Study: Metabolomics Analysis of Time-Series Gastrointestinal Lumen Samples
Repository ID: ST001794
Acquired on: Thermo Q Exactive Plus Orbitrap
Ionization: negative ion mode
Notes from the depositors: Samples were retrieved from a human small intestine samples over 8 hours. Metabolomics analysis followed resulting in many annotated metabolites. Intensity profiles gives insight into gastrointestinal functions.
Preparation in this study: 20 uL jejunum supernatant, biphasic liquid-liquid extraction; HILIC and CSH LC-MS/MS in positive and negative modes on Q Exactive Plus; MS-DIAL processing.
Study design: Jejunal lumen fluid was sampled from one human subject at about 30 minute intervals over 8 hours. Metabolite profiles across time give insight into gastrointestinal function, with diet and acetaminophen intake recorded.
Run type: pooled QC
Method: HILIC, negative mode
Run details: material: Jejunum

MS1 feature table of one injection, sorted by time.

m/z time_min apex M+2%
279.1622 1.12 2.4e5 -
101.9320 1.12 2.1e5 -
254.9956 1.12 1.4e5 -
269.0114 1.12 1.4e5 -
92.9263 1.12 1.3e5 -
369.0268 1.12 1.3e5 -
94.9234 1.12 1.2e5 -
392.1083 1.12 1.0e5 -
136.0750 1.12 9.8e4 -
295.1536 1.12 9.3e4 -
153.0176 1.12 6.9e5 -
222.9359 1.12 6.3e5 -
68.0125 1.12 3.8e5 -
138.0179 1.12 3.7e5 -
297.2420 1.12 1.7e5 -
155.8724 1.13 2.6e5 -
109.0390 1.13 2.1e5 -
289.0011 1.14 2.3e5 -
346.1112 1.14 1.6e5 -
95.0233 1.14 1.3e5 -
122.0342 1.14 9.6e4 -
240.9799 1.14 5.1e5 4
367.0112 1.14 1.9e5 -
106.0393 1.14 1.3e5 -
182.8728 1.14 8.8e4 -
287.8347 1.15 6.7e5 18
138.9388 1.15 5.3e5 -
229.8595 1.15 3.1e5 -
158.8993 1.15 3.0e5 -
381.2299 1.15 1.7e5 -
244.9079 1.15 1.5e5 -
155.9047 1.15 1.4e5 -
200.8794 1.15 1.2e5 -
231.8604 1.15 9.6e4 -
144.0437 1.16 2.0e5 -
274.9855 1.16 7.0e5 5
261.0062 1.16 2.8e5 -
92.0237 1.16 1.2e5 -
264.8285 1.16 1.0e5 -
242.9955 1.17 1.6e5 -
246.0065 1.17 1.5e5 -
331.0478 1.17 1.1e5 -
329.0838 1.17 1.0e5 -
353.1988 1.18 4.8e5 -
311.2214 1.18 3.0e5 -
111.0068 1.18 2.6e5 -
287.0218 1.18 1.7e5 -
157.8704 1.18 1.7e5 -
168.0398 1.18 1.1e5 -
305.0322 1.18 9.1e4 -
203.9957 1.19 5.8e5 -
293.1745 1.19 5.2e5 -
277.0010 1.19 4.7e5 -
171.1010 1.19 1.9e5 -
233.0111 1.19 1.8e5 -
248.9226 1.19 1.5e5 -
83.0121 1.19 8.7e4 -
203.0004 1.19 5.4e5 -
373.0218 1.19 3.8e5 -
339.0163 1.19 3.6e5 -
338.0690 1.19 1.0e5 -
306.9905 1.19 1.0e5 -
425.2562 1.19 9.3e4 -
195.8093 1.19 8.7e4 -
132.8661 1.20 3.3e5 -
135.0434 1.20 2.7e5 -
275.0219 1.20 1.6e5 -
197.8064 1.20 1.2e5 -
223.0995 1.20 1.1e5 -
202.0164 1.20 1.0e5 -
364.9955 1.21 5.3e5 -
211.0961 1.21 4.3e5 -
325.0372 1.21 2.4e5 -
270.1699 1.21 1.9e5 -
92.9263 1.21 1.7e5 -
107.0233 1.21 1.5e5 -
245.0112 1.21 1.5e5 -
189.0177 1.21 9.1e4 -
246.9905 1.22 4.4e5 -
375.2402 1.22 2.5e5 28
277.0705 1.22 2.4e5 -
213.0138 1.22 2.0e5 -
113.0226 1.22 1.4e5 -
127.0132 1.22 1.1e5 -
247.0269 1.22 9.2e4 -
397.2245 1.23 3.0e5 -
313.2371 1.23 1.4e5 -
167.0333 1.23 9.3e4 -
222.9904 1.24 6.1e5 -
209.0839 1.24 6.1e5 -
204.9798 1.24 4.3e5 -
285.0426 1.24 3.9e5 -
132.8661 1.24 3.3e5 -
267.1591 1.24 1.4e5 -
315.1353 1.24 1.3e5 -
274.9856 1.24 1.2e5 -
357.0270 1.24 1.0e5 -
367.0113 1.25 2.2e5 -
353.0321 1.25 1.7e5 -
242.9956 1.25 1.3e5 -
94.9234 1.25 1.2e5 -
196.0236 1.25 9.4e4 -
242.0116 1.25 4.7e5 -
185.0440 1.25 2.9e5 -
171.1010 1.25 2.4e5 -
115.9190 1.26 7.2e5 -
285.0062 1.26 4.6e5 4
221.0804 1.26 1.7e5 -
441.2509 1.26 1.1e5 -
355.0478 1.26 1.0e5 -
176.9847 1.26 9.1e4 -
193.0490 1.27 5.4e5 -
261.0063 1.27 4.3e5 12
84.0074 1.27 2.7e5 -
403.1050 1.27 2.6e5 -
366.1000 1.27 2.2e5 -
286.9854 1.27 1.5e5 -
303.0167 1.27 1.2e5 -
313.0011 1.27 1.1e5 -
134.8633 1.28 2.6e5 -
99.0434 1.28 2.5e5 -
101.9320 1.28 2.1e5 -
329.0322 1.28 1.7e5 -
273.0063 1.28 1.5e5 -
262.9855 1.28 1.5e5 -
160.9338 1.28 1.2e5 -
136.8614 1.28 1.0e5 -
132.8661 1.28 3.7e5 -
299.0217 1.28 1.7e5 -
495.0946 1.28 1.7e5 -
185.0803 1.28 1.5e5 -
258.0066 1.28 1.2e5 -
235.9953 1.28 1.0e5 -
117.0174 1.28 9.8e4 -
173.0075 1.28 9.1e4 -
61.9867 1.29 5.1e5 -
144.9217 1.29 4.6e5 -
169.8323 1.29 3.5e5 -
167.8350 1.29 3.0e5 -
355.0114 1.29 2.0e5 -
171.8299 1.29 1.8e5 -
274.9856 1.29 1.2e5 -
140.9844 1.29 9.9e4 -
380.9905 1.29 5.9e5 -
218.9954 1.29 1.7e5 -
187.1324 1.29 1.6e5 -
141.0539 1.29 1.3e5 -
235.0597 1.29 9.9e4 -
108.0185 1.29 9.6e4 -
195.0681 1.30 7.1e5 -
304.9959 1.30 1.5e5 -
437.0890 1.31 1.3e5 -
188.0007 1.31 9.0e4 -
337.7384 1.32 4.3e5 -
438.6474 1.32 3.3e5 -
472.8432 1.32 3.2e5 -
436.6469 1.32 2.7e5 -
313.8371 1.32 2.5e5 -
227.8290 1.32 2.1e5 -
253.8082 1.32 1.5e5 -
645.8133 1.32 1.4e5 -
285.8581 1.32 1.4e5 -
440.6426 1.32 1.4e5 -
563.5513 1.32 1.4e5 -
448.6478 1.32 1.2e5 -
238.9309 1.32 1.1e5 -
173.1167 1.32 1.1e5 -
194.8908 1.32 9.1e4 -
399.1462 1.33 2.5e5 -
385.1308 1.33 2.4e5 -
341.9205 1.33 1.5e5 -
425.0529 1.33 1.4e5 -
588.0022 1.34 4.6e5 -
275.0219 1.34 4.3e5 -
344.7118 1.34 1.7e5 -
293.0653 1.34 1.2e5 -
443.6414 1.34 1.0e5 -
590.0259 1.34 7.0e5 -
270.2063 1.34 3.4e5 -
209.0440 1.34 2.7e5 -
243.1589 1.34 2.1e5 -
94.0280 1.34 2.0e5 -
616.0333 1.34 1.4e5 -
245.8029 1.34 1.3e5 -
297.0060 1.34 1.1e5 -
368.0428 1.34 9.7e4 -
224.8020 1.35 4.7e5 -
226.7998 1.35 3.0e5 -
103.7578 1.35 2.8e5 -
170.9741 1.35 2.0e5 -
224.0373 1.35 1.6e5 -
103.7600 1.35 1.4e5 -
335.0754 1.35 1.2e5 -
161.0231 1.35 1.1e5 -
483.0189 1.35 9.8e4 -
204.9797 1.36 6.1e5 -
274.0379 1.36 2.2e5 -
159.1009 1.36 3.5e5 -
185.0804 1.36 2.0e5 -
81.2953 1.36 1.0e5 -
206.9954 1.37 3.0e5 -
212.0043 1.37 1.9e5 -
171.0646 1.37 1.6e5 -
115.0131 1.37 9.3e4 -
256.1905 1.37 2.0e5 -
299.9176 1.37 1.7e5 -
229.1431 1.37 1.5e5 -
331.0478 1.37 1.4e5 -
183.0108 1.37 1.0e5 -
225.0114 1.37 1.0e5 -
154.0241 1.37 9.3e4 -
127.0383 1.38 4.1e5 -
367.0112 1.38 2.3e5 -
233.0441 1.38 1.3e5 -
77.7914 1.38 1.2e5 -
172.9897 1.38 1.1e5 -
272.0222 1.38 9.0e4 -
132.8661 1.39 4.6e5 -
221.0441 1.39 3.3e5 -
134.8929 1.39 2.5e5 -
303.0167 1.39 2.1e5 -
283.1092 1.39 1.8e5 -
349.0913 1.39 1.7e5 -
199.0596 1.39 1.1e5 -
181.0126 1.39 1.1e5 -
128.9998 1.39 9.0e4 -
417.0841 1.39 6.4e5 -
127.0383 1.39 6.3e5 -
212.0007 1.39 5.6e5 -
273.0427 1.39 4.6e5 -
275.0219 1.39 2.2e5 -
183.0646 1.39 1.6e5 -
115.0383 1.39 1.5e5 -
577.0635 1.39 1.5e5 -
136.8614 1.39 1.4e5 -
299.0216 1.39 1.2e5 -
288.0171 1.39 1.0e5 -
372.1104 1.40 3.0e5 -
169.8323 1.40 3.0e5 -
167.8350 1.40 2.6e5 -
101.9320 1.40 2.4e5 -
133.9900 1.40 1.7e5 -
171.8299 1.40 1.5e5 -
98.9374 1.40 9.5e4 -
215.0181 1.40 9.2e4 -
144.9217 1.41 4.9e5 -
103.7578 1.41 2.7e5 -
111.0068 1.41 2.1e5 -
99.0070 1.41 2.1e5 -
245.0004 1.41 1.5e5 -
383.0061 1.41 1.5e5 -
103.7600 1.41 1.4e5 -
335.0753 1.41 1.3e5 -
307.0809 1.41 1.2e5 -
161.0232 1.41 1.1e5 -
75.0071 1.41 9.1e4 -
506.0408 1.41 3.0e5 -
409.0580 1.41 1.8e5 -
489.0145 1.41 1.5e5 -
300.9200 1.41 1.4e5 -
287.0006 1.41 1.3e5 -
283.1360 1.41 1.3e5 -
153.0209 1.41 1.3e5 -
153.8668 1.41 1.3e5 -
60.5433 1.41 1.2e5 -
173.0074 1.42 5.5e5 -
275.9992 1.42 4.6e5 9
215.1274 1.42 4.3e5 -
111.0070 1.42 4.1e5 -
193.0490 1.42 3.3e5 -
369.0268 1.42 3.2e5 -
236.0034 1.42 3.2e5 -
85.0278 1.42 2.6e5 -
125.0590 1.42 2.5e5 -
270.9906 1.42 2.2e5 -
278.1515 1.42 2.0e5 -
534.0723 1.42 1.9e5 -
84.0074 1.42 1.8e5 -
416.1908 1.42 1.6e5 -
71.0121 1.42 1.4e5 -
457.1517 1.42 1.3e5 -
395.0057 1.42 1.1e5 -
140.9843 1.42 1.0e5 -
310.1625 1.42 9.6e4 -
189.0541 1.42 9.4e4 -
295.0808 1.42 9.3e4 -
369.1723 1.43 5.0e5 -
368.0791 1.43 4.1e5 -
154.9968 1.43 3.4e5 -
320.9907 1.43 2.6e5 -
89.0227 1.43 2.4e5 -
236.0948 1.43 1.3e5 -
370.0950 1.43 1.2e5 -
321.0270 1.44 4.0e5 -
431.1360 1.44 2.0e5 -
249.0754 1.44 1.7e5 -
197.8064 1.44 1.2e5 -
217.0160 1.44 1.2e5 -
200.0912 1.44 1.1e5 -
195.8092 1.44 9.2e4 -
535.3076 1.45 2.7e5 -
152.9846 1.45 2.3e5 -
205.0162 1.45 2.1e5 -
113.0590 1.45 3.6e5 -
137.0226 1.45 3.3e5 -
349.0912 1.45 1.6e5 -
431.0430 1.45 1.2e5 -
143.0332 1.45 1.1e5 -
100.9592 1.46 3.8e5 -
284.0221 1.46 3.6e5 -
167.0696 1.46 9.3e4 -
304.9959 1.46 8.9e4 -
131.0696 1.47 5.0e5 -
465.3199 1.47 9.8e4 -
179.0333 1.47 2.3e5 -
564.0829 1.47 1.7e5 -
317.1126 1.47 1.2e5 -
307.1571 1.47 1.2e5 -
260.0057 1.47 1.1e5 -
397.2037 1.47 9.5e4 -
196.0091 1.47 9.1e4 -
439.0681 1.48 3.7e5 -
202.0164 1.48 1.6e5 -
519.0249 1.48 1.3e5 -
393.0633 1.48 3.7e5 -
236.0059 1.48 2.2e5 -
290.1019 1.48 1.4e5 -
247.0268 1.48 9.0e4 -
125.0954 1.49 1.4e5 -
121.0277 1.49 1.3e5 -
132.8661 1.50 4.7e5 -
79.9557 1.50 3.8e5 -
165.0176 1.50 3.1e5 -
435.0581 1.50 2.2e5 -
483.0127 1.50 1.7e5 -
291.0165 1.50 1.3e5 -
297.9990 1.50 1.1e5 -
79.9542 1.50 1.0e5 -
660.0677 1.50 9.9e4 -
503.0301 1.51 4.7e5 -
96.9583 1.51 4.5e5 -
318.9029 1.51 4.1e5 -
427.1775 1.51 3.8e5 -
455.2454 1.51 3.4e5 -
243.0857 1.51 3.1e5 -
316.9060 1.51 2.8e5 -
141.0011 1.51 2.7e5 -
252.0090 1.51 2.5e5 -
188.9845 1.51 2.3e5 -
320.9001 1.51 2.0e5 -
190.9639 1.51 1.6e5 -
389.0892 1.51 1.5e5 -
211.0597 1.51 1.4e5 -
182.0442 1.51 1.3e5 -
347.0426 1.51 9.7e4 -
329.2317 1.51 6.4e5 -
112.9975 1.51 6.0e5 -
185.0803 1.51 4.4e5 -
513.2867 1.51 3.1e5 -
169.0489 1.51 2.2e5 -
597.2698 1.51 2.1e5 -
295.1172 1.51 2.1e5 -
177.0388 1.51 2.0e5 -
115.0747 1.51 1.8e5 -
159.0645 1.51 1.8e5 -
393.1173 1.51 1.6e5 -
335.1122 1.51 1.6e5 -
495.3310 1.51 1.4e5 -
467.2996 1.51 9.7e4 -
279.0860 1.51 9.5e4 -
319.0807 1.51 8.8e4 -
399.1828 1.52 4.7e5 -
551.3026 1.52 4.7e5 -
469.2244 1.52 3.9e5 -
331.1285 1.52 3.0e5 -
223.0597 1.52 2.7e5 -
153.0540 1.52 2.6e5 -
300.1385 1.52 2.3e5 -
307.0810 1.52 1.3e5 -
99.0070 1.52 1.3e5 -
511.3254 1.52 1.2e5 -
441.2838 1.52 9.9e4 -
232.9298 1.52 8.8e4 -
255.1126 1.53 4.4e5 -
515.3025 1.53 3.4e5 -
234.0758 1.53 2.7e5 -
207.0107 1.53 2.2e5 -
297.1231 1.53 1.6e5 -
173.0075 1.53 1.2e5 -
413.1975 1.53 1.1e5 -
117.0174 1.53 1.0e5 -
241.0107 1.53 9.5e4 -
253.1334 1.53 9.1e4 -
145.0489 1.53 8.8e4 -
134.8633 1.54 3.1e5 -
181.0490 1.54 2.7e5 -
287.0549 1.54 1.9e5 -
235.9954 1.55 2.3e5 34
211.0459 1.55 1.7e5 -
263.0146 1.55 1.2e5 -
